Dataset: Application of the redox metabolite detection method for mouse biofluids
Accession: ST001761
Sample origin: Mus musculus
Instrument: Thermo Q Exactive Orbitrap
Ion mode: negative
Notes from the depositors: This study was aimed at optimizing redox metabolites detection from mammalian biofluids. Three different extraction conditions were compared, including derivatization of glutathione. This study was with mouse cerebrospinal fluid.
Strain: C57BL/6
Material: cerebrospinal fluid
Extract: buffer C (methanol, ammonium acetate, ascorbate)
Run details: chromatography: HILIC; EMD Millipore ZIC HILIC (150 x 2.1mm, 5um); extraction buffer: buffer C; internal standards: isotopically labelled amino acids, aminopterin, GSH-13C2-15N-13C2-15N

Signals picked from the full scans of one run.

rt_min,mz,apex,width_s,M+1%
7.85,167.038,3.5e4,8,-
7.85,134.047,3.2e4,6,-
7.85,277.037,3.2e4,5,-
7.85,155.071,2.9e4,74,-
7.85,335.070,2.4e4,6,-
7.85,290.954,2.3e4,3,-
7.85,100.988,2.2e4,18,-
7.85,453.013,2.0e4,11,-
7.85,361.990,2.0e4,12,-
7.85,102.028,1.9e4,11,-
7.85,556.048,1.9e4,6,-
7.85,112.999,1.9e4,12,-
7.85,459.026,1.8e4,12,-
7.85,344.031,1.8e4,13,-
7.87,431.031,3.9e4,18,-
7.87,289.018,2.7e4,10,-
7.87,174.041,2.5e4,20,-
7.87,262.153,2.2e4,5,-
7.87,450.947,1.8e4,14,-
7.87,236.174,1.8e4,11,-
7.90,133.014,7.5e4,26,-
7.90,173.082,4.4e4,30,-
7.90,329.062,3.6e4,13,-
7.90,162.969,3.6e4,11,-
7.90,593.013,2.4e4,14,-
7.92,152.996,8.2e4,14,-
7.92,365.013,7.5e4,17,-
7.92,94.925,7.2e4,8,-
7.92,215.033,6.4e4,23,-
7.92,380.065,6.3e4,3,-
7.92,529.036,5.3e4,6,-
7.92,175.013,4.6e4,15,-
7.92,162.839,3.6e4,8,-
7.92,359.048,3.5e4,14,-
7.92,513.058,3.4e4,6,-
7.92,351.015,3.0e4,9,-
7.92,229.000,2.6e4,11,-
7.92,361.058,2.3e4,11,-
7.92,501.046,2.0e4,11,-
7.92,249.171,1.9e4,6,-
7.92,246.020,1.8e4,8,-
7.92,382.052,1.7e4,11,-
7.94,351.074,4.3e4,14,-
7.95,315.033,1.6e5,27,-
7.95,291.053,1.4e5,9,-
7.95,154.999,1.2e5,23,-
7.95,105.008,1.1e5,18,-
7.95,406.998,7.7e4,20,-
7.95,160.962,7.1e4,17,-
7.95,563.049,7.0e4,21,20
7.95,189.021,6.2e4,21,-
7.95,353.036,5.4e4,14,-
7.95,290.057,3.9e4,8,-
7.95,458.115,3.7e4,14,-
7.95,280.939,3.6e4,6,-
7.95,749.067,3.5e4,12,-
7.95,246.057,3.4e4,20,-
7.95,185.118,3.4e4,60,-
7.95,543.038,2.7e4,14,-
7.95,329.073,2.7e4,9,-
7.95,374.113,2.4e4,18,-
7.95,408.995,2.4e4,18,-
7.95,121.041,2.4e4,14,-
7.95,352.057,2.3e4,5,-
7.95,351.004,2.2e4,5,-
7.95,332.057,2.2e4,14,-
7.95,537.057,2.1e4,11,-
7.95,379.068,1.9e4,18,-
7.97,211.001,9.1e4,17,-
7.97,721.070,6.8e4,15,-
7.97,373.062,6.8e4,18,-
7.97,163.036,6.0e4,12,-
7.97,249.025,5.7e4,9,-
7.97,365.084,5.3e4,11,-
7.97,278.942,4.8e4,14,-
7.97,124.988,4.4e4,17,-
7.97,116.983,4.3e4,33,-
7.97,551.026,3.7e4,15,-
7.97,168.013,2.8e4,8,-
7.97,371.009,2.6e4,8,-
7.97,131.071,2.6e4,9,-
7.97,309.174,2.5e4,6,-
7.97,123.009,2.4e4,26,-
7.97,330.060,2.1e4,12,-
7.97,131.024,2.1e4,15,-
7.99,418.996,3.4e4,11,-
7.99,565.019,1.7e4,11,-
8.00,395.045,6.9e4,26,-
8.00,364.041,6.9e4,13,-
8.00,336.062,6.3e4,11,-
8.00,134.865,5.5e4,56,-
8.00,163.081,4.3e4,18,-
8.00,223.134,3.0e4,5,-
8.00,357.057,2.9e4,16,-
8.00,163.001,2.9e4,9,-
8.02,362.042,1.3e5,26,-
8.02,197.808,1.1e5,24,-
8.02,195.811,9.6e4,23,-
8.02,380.065,7.1e4,3,-
8.02,199.805,6.8e4,24,-
